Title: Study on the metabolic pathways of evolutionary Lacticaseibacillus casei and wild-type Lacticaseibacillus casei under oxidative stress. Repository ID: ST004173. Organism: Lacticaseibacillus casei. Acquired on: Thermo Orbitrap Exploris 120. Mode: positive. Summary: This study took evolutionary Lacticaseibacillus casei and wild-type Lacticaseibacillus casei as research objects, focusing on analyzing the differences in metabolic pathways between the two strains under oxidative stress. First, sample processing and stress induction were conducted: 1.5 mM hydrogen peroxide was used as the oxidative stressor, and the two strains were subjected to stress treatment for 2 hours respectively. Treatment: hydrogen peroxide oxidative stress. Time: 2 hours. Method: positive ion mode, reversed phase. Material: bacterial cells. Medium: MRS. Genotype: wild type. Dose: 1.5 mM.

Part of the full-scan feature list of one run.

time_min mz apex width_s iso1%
2.72 286.176 2.2e6 3 15
2.73 290.171 9.3e6 3 14
2.73 217.105 5.4e6 3 10
2.73 362.192 4.7e6 3 16
2.73 433.193 2.0e6 3 26
2.74 509.234 4.2e6 4 46
2.74 346.197 2.3e6 5 11
2.74 220.118 5.8e6 3 9
2.74 644.308 2.5e6 4 34
2.75 276.155 3.0e6 3 12
2.75 272.179 2.3e6 4 32
2.76 281.107 2.3e6 3 13
2.76 304.150 3.8e6 3 15
2.76 549.003 3.1e6 3 -
2.76 548.752 2.6e6 3 82
2.76 556.273 2.1e6 4 28
2.77 293.663 2.4e6 3 37
2.77 237.637 2.0e6 3 22
2.78 252.643 3.2e6 3 24
2.78 470.236 2.2e6 6 49
2.78 201.123 5.8e6 3 10
2.78 272.161 5.8e6 3 12
2.78 445.566 3.9e6 2 75
2.78 528.278 2.7e6 3 27
2.78 355.161 2.5e6 3 15
2.78 235.108 2.2e6 3 15
2.79 338.169 1.2e7 2 29
2.79 880.364 8.1e6 2 91
2.79 203.139 3.7e6 3 10
2.79 271.668 2.8e6 3 43
2.79 836.439 2.4e6 2 42
2.79 513.728 6.2e6 3 55
2.79 318.166 3.7e6 2 15
2.79 317.182 2.8e6 5 16
2.79 499.749 2.1e6 3 60
2.80 634.779 5.0e6 2 63
2.80 471.718 2.7e6 3 32
2.80 473.236 2.4e6 2 65
2.80 315.203 2.0e6 2 -
2.80 361.701 1.9e6 2 32
